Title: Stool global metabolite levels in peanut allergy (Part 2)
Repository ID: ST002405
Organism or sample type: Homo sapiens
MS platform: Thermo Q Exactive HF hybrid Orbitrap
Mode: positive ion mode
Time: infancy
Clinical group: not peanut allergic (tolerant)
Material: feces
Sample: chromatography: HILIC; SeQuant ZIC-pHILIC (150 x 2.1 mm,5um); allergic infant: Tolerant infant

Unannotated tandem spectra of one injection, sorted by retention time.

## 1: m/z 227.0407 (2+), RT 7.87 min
very strong (above 50% of base peak): [70.0659 84.0451 116.0709]
medium (5-20%): [181.0971 209.0921]
weak (below 5%): [56.0504]

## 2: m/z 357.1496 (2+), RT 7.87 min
very strong (above 50% of base peak): [227.1026 228.1060]
strong (20-50%): [70.0659 84.0451 116.0711]
medium (5-20%): [71.0692 85.0483 117.0745]
weak (below 5%): [56.0504 57.0536 77.8329 181.0983 182.1005 209.0919 210.0956]

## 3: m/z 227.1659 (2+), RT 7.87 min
very strong (above 50% of base peak): [70.0659 84.0451 116.0709]
medium (5-20%): [56.0504 181.0973 209.0924]
weak (below 5%): [77.9442 85.1601 107.8830 181.0024 216.5118]

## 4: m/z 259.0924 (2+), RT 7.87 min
very strong (above 50% of base peak): [130.0500]
strong (20-50%): [84.0451]
weak (below 5%): [56.0504]

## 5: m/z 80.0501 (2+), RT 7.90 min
very strong (above 50% of base peak): [80.0502]
weak (below 5%): [53.0394]

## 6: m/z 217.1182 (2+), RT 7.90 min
very strong (above 50% of base peak): [116.0709 171.1492 217.1184]
strong (20-50%): [70.0659 74.0608]
medium (5-20%): [56.0502 84.0817 86.0969 112.1125 128.1074 144.0810 199.1073]
weak (below 5%): [69.0707 71.1768 74.7037 77.7203 77.9008 77.9328 77.9420 77.9472 85.4313 96.2319 114.0555 115.1181 119.9143 138.5700 154.0864 184.4914]

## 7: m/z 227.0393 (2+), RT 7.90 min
very strong (above 50% of base peak): [70.0659 84.0451 116.0709]
medium (5-20%): [56.0503 181.0971 209.0922]

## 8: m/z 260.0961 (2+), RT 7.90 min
very strong (above 50% of base peak): [84.0450 130.0500 131.0536]
strong (20-50%): [85.0483 145.1336]
medium (5-20%): [86.0970 214.1071 214.1546 242.1500]
weak (below 5%): [56.0504 72.0812 75.0136 75.0618 75.1200 78.3543 78.3606 78.4076 81.8818 81.9716 85.6322 85.6459 85.7169 85.7417 86.3651 107.8838 186.1127 200.1388 225.1118]

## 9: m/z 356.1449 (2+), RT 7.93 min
very strong (above 50% of base peak): [227.1026]
strong (20-50%): [70.0659 84.0451 116.0709]
medium (5-20%): [209.0921]
weak (below 5%): [56.0504 84.0814 181.0973]

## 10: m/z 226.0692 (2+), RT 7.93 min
very strong (above 50% of base peak): [226.0685]
medium (5-20%): [196.0912]
weak (below 5%): [74.9804 75.0127 77.9448 78.2786 78.3275 78.3908 81.0455 81.7944 82.0532 83.0562 83.0611 85.5920 89.5812 96.0450 110.0717 111.0752 121.7891 152.6203 159.0737 167.0641 180.0967 198.1073 208.0693 208.0913 209.0741 209.0935]

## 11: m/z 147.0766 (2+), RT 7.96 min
very strong (above 50% of base peak): [84.0453 130.0500]
strong (20-50%): [64.4136 70.6938 71.4412 74.3986 77.6216 77.6698 77.6899 77.7356 77.7467 77.9397 81.2787 84.9117 84.9931 86.3596 88.9372 88.9727 89.0046 93.1637 94.7740 102.7407 107.8738 121.7772 123.9658 131.6743 150.9358 153.5888]

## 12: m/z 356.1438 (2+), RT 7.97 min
very strong (above 50% of base peak): [227.1026]
strong (20-50%): [70.0659 84.0451]
medium (5-20%): [116.0709 209.0922]
weak (below 5%): [56.0503 84.0815 181.0969]

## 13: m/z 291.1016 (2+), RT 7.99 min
very strong (above 50% of base peak): [146.0271 291.1008]
strong (20-50%): [100.0221]
medium (5-20%): [58.9959 86.9906 105.0009 237.1599 245.0956]
weak (below 5%): [55.0550 57.9880 72.0816 84.0813 86.0969 118.0864 141.1023 250.0879 255.1697 273.1807]

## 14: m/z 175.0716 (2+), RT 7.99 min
very strong (above 50% of base peak): [175.0714]
strong (20-50%): [61.0405 72.0816 97.0290 115.0393 118.0867 129.1024]
medium (5-20%): [85.0291 100.0398]
weak (below 5%): [55.0551 57.0343 58.0659 69.0343 70.0296 71.0135 72.0452 76.0400 77.8622 81.2564 107.8797 114.0554 119.0495 127.0505 131.3717 133.0611 157.0621 157.0969 184.4832]

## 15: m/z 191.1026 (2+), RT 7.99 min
very strong (above 50% of base peak): [84.0814 85.0655 128.0707]
strong (20-50%): [57.0707 67.0550 145.0971 148.0967 174.0764 191.1029]
medium (5-20%): [71.0501 102.0918]
weak (below 5%): [57.0346 61.0407 71.4869 77.6404 77.6923 77.7017 77.8227 81.1788 81.1838 81.2352 84.7680 88.8084 88.9237 96.2251 102.7643 107.8811 132.0548]

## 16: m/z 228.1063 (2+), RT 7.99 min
very strong (above 50% of base peak): [70.0659 84.0450 116.0709 117.0744 228.1060]
strong (20-50%): [71.0692 85.0484 182.1007 210.0959]
medium (5-20%): [56.0504]
weak (below 5%): [54.1277 57.0537 74.8847 75.1492 78.2891 78.2941 78.3028 78.4156 81.9377 85.5693 103.5749 121.7894 124.5982 135.2607 139.0390 152.6536 159.0686 210.0229]

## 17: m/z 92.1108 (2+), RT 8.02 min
very strong (above 50% of base peak): [74.0874 92.1108]
strong (20-50%): [61.0654]
medium (5-20%): [77.7675 77.7897 77.9477 77.9522 81.2821 81.4557 85.1125 85.2021 85.2963 96.2337 107.8899]
weak (below 5%): [58.9410 64.4221 70.7040 74.4716 78.0561 85.0737 86.3699 89.0751 89.1446]

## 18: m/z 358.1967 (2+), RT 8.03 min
very strong (above 50% of base peak): [132.1021 227.1027]
strong (20-50%): [70.0659 86.0971]
medium (5-20%): [69.0706 84.0451 116.0710 316.1945 340.2049 349.2097]
weak (below 5%): [56.0503 72.0814 84.0814 129.1023 181.0975 209.0922 213.1234 331.2001 358.1948]

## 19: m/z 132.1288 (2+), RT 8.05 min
very strong (above 50% of base peak): [86.0971]
medium (5-20%): [69.0707]

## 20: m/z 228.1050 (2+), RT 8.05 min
very strong (above 50% of base peak): [84.0450 116.0709 117.0744 228.1062]
strong (20-50%): [70.0659 71.0692 85.0483 210.0955]
medium (5-20%): [182.1003]
weak (below 5%): [56.0505 74.5927 77.7901 77.8142 77.8391 77.8733 77.9463 81.3120 81.3191 81.3746 85.1183 89.0533 89.1260 96.2291 107.8865 131.6872 138.5726 181.4786 182.0451]

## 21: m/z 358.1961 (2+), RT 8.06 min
very strong (above 50% of base peak): [86.0971 132.1021 227.1025]
strong (20-50%): [70.0659]
medium (5-20%): [69.0707 84.0450 116.0709 316.1942 340.2048 349.2104]
weak (below 5%): [72.0815 84.0815 129.1022 181.0975 209.0920 213.1236 323.0969 331.2012 358.1956]

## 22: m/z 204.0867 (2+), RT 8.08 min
very strong (above 50% of base peak): [186.0761]
strong (20-50%): [84.0451 130.0500 142.0500 204.0868]
medium (5-20%): [68.0502 114.0553 126.0549 140.0703 144.0656 168.0655]
weak (below 5%): [56.0499 57.0343 60.0448 82.0655 85.0286 94.0661 96.0443 97.0292 98.0601 112.0761 156.0655 158.0810]

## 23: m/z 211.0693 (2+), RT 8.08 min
very strong (above 50% of base peak): [211.0689]
strong (20-50%): [194.0425]
weak (below 5%): [74.5684 77.8164 77.8431 77.8583 77.9429 78.0052 81.4184 81.5238 85.0483 85.0783 89.0511 89.0777 89.1707 93.3657 93.4653 93.5384 97.9397 102.9332 107.8795 123.0531 131.8491 151.0480 152.0326 169.0581 216.5217 217.9473]

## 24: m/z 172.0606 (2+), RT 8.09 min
very strong (above 50% of base peak): [84.0450 130.0500]
medium (5-20%): [102.0554 114.0552 131.0535]
weak (below 5%): [56.0504 68.0503 85.0482 98.0605 126.0551 144.0654 172.0605]

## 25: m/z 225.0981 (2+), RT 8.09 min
very strong (above 50% of base peak): [225.0982]
medium (5-20%): [81.0455 82.0532 110.0716 122.0716 179.0928 195.0876 197.1033 207.0878]
weak (below 5%): [60.0453 83.0610 91.0549 93.0453 95.0611 99.0559 107.0606 108.0561 109.0639 111.0555 134.0714 150.0664 152.0816 166.0610 167.0930 175.0390 180.0772 207.0652 208.0718]

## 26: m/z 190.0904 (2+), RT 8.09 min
very strong (above 50% of base peak): [131.0536]
strong (20-50%): [84.0451 85.0483 130.0501 173.0639]
medium (5-20%): [144.1019 148.0802]
weak (below 5%): [56.0504 77.9487 83.0614 84.0816 116.0714 127.0598 129.0658 144.0851 152.6461 172.0799 172.0961 190.0900]

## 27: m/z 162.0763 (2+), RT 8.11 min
very strong (above 50% of base peak): [84.0451 116.0709 126.0551 144.0656]
strong (20-50%): [56.0504 98.0605 102.0554 130.0501 162.0764]
medium (5-20%): [61.0116 74.0606 99.0447 101.0795 114.0552 120.0658 145.0496]
weak (below 5%): [62.0609 70.0294 71.0500 77.9980 78.0031 85.2219 86.0607 88.0400 90.0556 100.0765 101.0237 116.1078]

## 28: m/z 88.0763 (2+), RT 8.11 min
very strong (above 50% of base peak): [88.0763]
strong (20-50%): [70.0659]

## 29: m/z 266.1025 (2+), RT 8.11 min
very strong (above 50% of base peak): [84.0451 91.0548 130.0500]
strong (20-50%): [148.0605 249.0982]
medium (5-20%): [102.0555 110.0717 120.0809 220.0962 221.1035 248.1156 266.1006]
weak (below 5%): [56.0503 65.0393 81.0455 83.0611 93.0451 166.0864 176.0819 202.0858 220.1198 248.0883]

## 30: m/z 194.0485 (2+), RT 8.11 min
very strong (above 50% of base peak): [158.0271]
strong (20-50%): [100.0220 112.0221 130.0324 176.0377]
medium (5-20%): [58.9957 60.0453 85.0113 146.0273 176.0918 194.0481]
weak (below 5%): [61.0115 67.0424 68.0503 74.0068 77.5118 77.9461 81.0493 81.0554 84.0451 84.5886 84.7187 84.8338 86.9906 102.0377 134.0820 152.0919 158.0812]

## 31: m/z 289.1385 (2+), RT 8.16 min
very strong (above 50% of base peak): [144.0657]
strong (20-50%): [289.1396]
medium (5-20%): [56.0504 98.0606 102.0555]
weak (below 5%): [57.0343 70.0659 72.0816 74.0609 100.0763 128.1069 199.1080 243.1346 245.1134]

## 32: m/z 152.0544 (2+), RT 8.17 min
very strong (above 50% of base peak): [56.0504 63.0073 106.0491 135.0274]
strong (20-50%): [152.0544]
medium (5-20%): [59.0501 61.0114 73.0655 89.0228 102.0555 104.0532 134.0599]
weak (below 5%): [57.0537 74.0245 74.0608 77.5892 77.6374 81.1556 84.0452 89.0605 104.0602 107.8792 117.0913 135.1016 159.0652]

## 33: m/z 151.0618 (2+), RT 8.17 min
very strong (above 50% of base peak): [56.0504 57.0537 105.0571 134.0353]
strong (20-50%): [61.0115 62.0150 103.0589 104.0533 151.0617]
medium (5-20%): [62.0110 74.0244 88.0305 102.0553 133.0319]
weak (below 5%): [54.1242 70.6929 74.0609 75.0278 75.0643 81.0354 84.7484 85.0485 87.0272 88.7468 89.0602 96.2214 107.8722]

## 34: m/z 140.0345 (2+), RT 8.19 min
very strong (above 50% of base peak): [122.0436 140.0343]
strong (20-50%): [94.0486]
medium (5-20%): [78.0345 93.0454 96.0643]
weak (below 5%): [66.0346 67.0381 68.0503 69.0535 74.0970 95.0613 96.0451 96.0579 98.0433 107.8761 112.0397]

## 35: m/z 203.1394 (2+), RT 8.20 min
very strong (above 50% of base peak): [157.1337 203.1391]
strong (20-50%): [84.0815 98.0969 116.0709]
medium (5-20%): [60.0452 69.0705 70.0660 86.0970 114.0918 128.1071 140.1069 144.1022]
weak (below 5%): [72.0452 72.0815 77.5392 77.6939 77.7936 77.9458 81.1495 84.7431 84.9525 93.1924 96.2298 131.3951 181.0700 185.0927 217.2021]

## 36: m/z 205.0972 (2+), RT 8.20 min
very strong (above 50% of base peak): [188.0706]
strong (20-50%): [118.0654 146.0600]
medium (5-20%): [60.0452 102.0554 130.0501 143.0728 144.0808]
weak (below 5%): [91.0551 115.0545 117.0576 117.0700 130.0649 132.0809 142.0651 159.0917 170.0602 205.0976]

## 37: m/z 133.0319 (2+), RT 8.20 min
very strong (above 50% of base peak): [61.0115 87.0270 133.0319]
strong (20-50%): [87.1003]
medium (5-20%): [58.9959 70.0740 85.0113 85.0292 86.0971 87.0942 105.0010 105.0374]
weak (below 5%): [53.0394 57.0345 69.0707 72.0035 74.9908 75.0269 77.0063 89.0426 91.0217]

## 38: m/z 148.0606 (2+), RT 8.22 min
very strong (above 50% of base peak): [60.0452 106.0503]
strong (20-50%): [74.0065 88.0398]
medium (5-20%): [84.0452 120.0117 130.0503]
weak (below 5%): [56.0927 57.6452 58.9380 70.6992 75.0698 78.2974 78.3650 78.3698 78.3934 85.4754 85.5762 89.5043 89.6622 102.0014 102.0555 135.2984 154.4028 156.6490 159.0709]

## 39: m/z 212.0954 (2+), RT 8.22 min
very strong (above 50% of base peak): [212.0951]
medium (5-20%): [58.0660]
weak (below 5%): [59.0500 72.0815 88.0763 90.0920 91.0396 123.0113 163.0601 168.0688 195.0766]

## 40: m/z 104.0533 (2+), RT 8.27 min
very strong (above 50% of base peak): [61.0115]
strong (20-50%): [56.0504]
weak (below 5%): [77.9422 86.0605 86.3631 89.6632 104.0535]

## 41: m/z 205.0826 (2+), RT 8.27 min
very strong (above 50% of base peak): [188.0707]
strong (20-50%): [118.0654 146.0601]
medium (5-20%): [115.0546 132.0811 143.0730 144.0807 159.0919]
weak (below 5%): [60.0452 91.0547 102.0553 117.0577 117.0698 130.0501 130.0653 142.0650 170.0603]

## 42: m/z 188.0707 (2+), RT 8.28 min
very strong (above 50% of base peak): [146.0602 188.0708]
strong (20-50%): [118.0654]
medium (5-20%): [91.0549 115.0545 143.0730 144.0809 170.0601]
weak (below 5%): [58.0660 116.0620 116.0707 117.0576 117.0692 142.0653 155.0602 160.0752]

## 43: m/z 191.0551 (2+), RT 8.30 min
very strong (above 50% of base peak): [104.0533 117.0186 133.0319 143.0339 150.0584]
strong (20-50%): [56.0504 57.0344 61.0115 74.0608 127.0392 155.0341 173.0441]
medium (5-20%): [55.0188 59.0500 69.0342 71.0499 85.0291 85.0653 97.0288 99.0085 99.0443 102.0553 115.0393 120.0658 129.0546 145.0972 146.0268 174.0218]

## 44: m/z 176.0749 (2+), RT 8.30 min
very strong (above 50% of base peak): [130.0864 176.0751]
strong (20-50%): [61.0405 116.0426]
medium (5-20%): [62.0439 77.4581 84.0814 85.0291 86.0325 97.0293 98.0324 115.0397 130.1228 158.0278]
weak (below 5%): [55.0552 62.0376 68.2635 69.0707 70.6940 74.1984 80.9373 84.6565 84.6615 88.6434 92.9130 96.2223 129.1051 138.5623]

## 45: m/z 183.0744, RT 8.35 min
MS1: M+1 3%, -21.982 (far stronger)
very strong (above 50% of base peak): [183.0743]
medium (5-20%): [98.9847]
weak (below 5%): [78.9009 78.9163 107.8753 112.0374 119.0862 132.1656 154.1345 166.0473]

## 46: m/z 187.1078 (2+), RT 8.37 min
very strong (above 50% of base peak): [70.0659 113.0001 116.0709]
strong (20-50%): [187.1075]
weak (below 5%): [60.0451 78.0821 78.0917 78.1273 81.5983 81.6035 85.2860 85.3520 86.0970 89.3316 93.6813 96.0448 114.4336 128.1072 132.2296 139.0583 145.0603 145.1333 146.0593 169.0692 182.2343]

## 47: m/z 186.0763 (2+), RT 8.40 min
very strong (above 50% of base peak): [138.0549 144.0655]
strong (20-50%): [96.0449 126.0551 168.0658 186.0760]
medium (5-20%): [60.0452 69.0343 80.0500 81.0341 84.0452 97.0288 98.0607 109.0286 127.0390]
weak (below 5%): [53.0395 55.0186 68.0502 70.0659 77.6244 77.6848 81.1719 81.1773 84.0812 108.0451 131.2915 140.1070 158.0813]

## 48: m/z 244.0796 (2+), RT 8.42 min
very strong (above 50% of base peak): [244.0792]
medium (5-20%): [112.0509 226.0689 226.1191 227.1028]
weak (below 5%): [70.0659 83.0610 84.0448 89.5033 97.0290 116.0708 130.0504 133.0322]

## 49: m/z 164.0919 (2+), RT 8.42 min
very strong (above 50% of base peak): [118.0865 164.0919]
medium (5-20%): [56.0503 74.0608 75.0448 100.0250 100.0760 118.0350 146.0813]
weak (below 5%): [64.4155 70.0659 70.6959 71.4454 71.6771 77.7770 77.8098 77.8450 77.9417 78.0885 82.0144 85.0054 85.0156 85.0416 86.3611 146.0273 156.6297 181.6402 184.4796]

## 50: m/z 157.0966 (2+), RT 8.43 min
very strong (above 50% of base peak): [111.0557]
strong (20-50%): [82.0532 83.0610]
weak (below 5%): [81.0454 139.0502]

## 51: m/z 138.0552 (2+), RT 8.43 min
very strong (above 50% of base peak): [96.0449 138.0554]
strong (20-50%): [69.0343]
medium (5-20%): [63.0183 82.0658 91.0404 97.0292]
weak (below 5%): [58.9378 68.0504 68.4711 68.8766 68.8809 71.6150 74.4876 77.6510 77.6563 77.7589 77.7803 81.2010 88.7858 89.0422 102.2021 102.7472 107.8815 109.0516 110.0612 131.3442 141.7871]
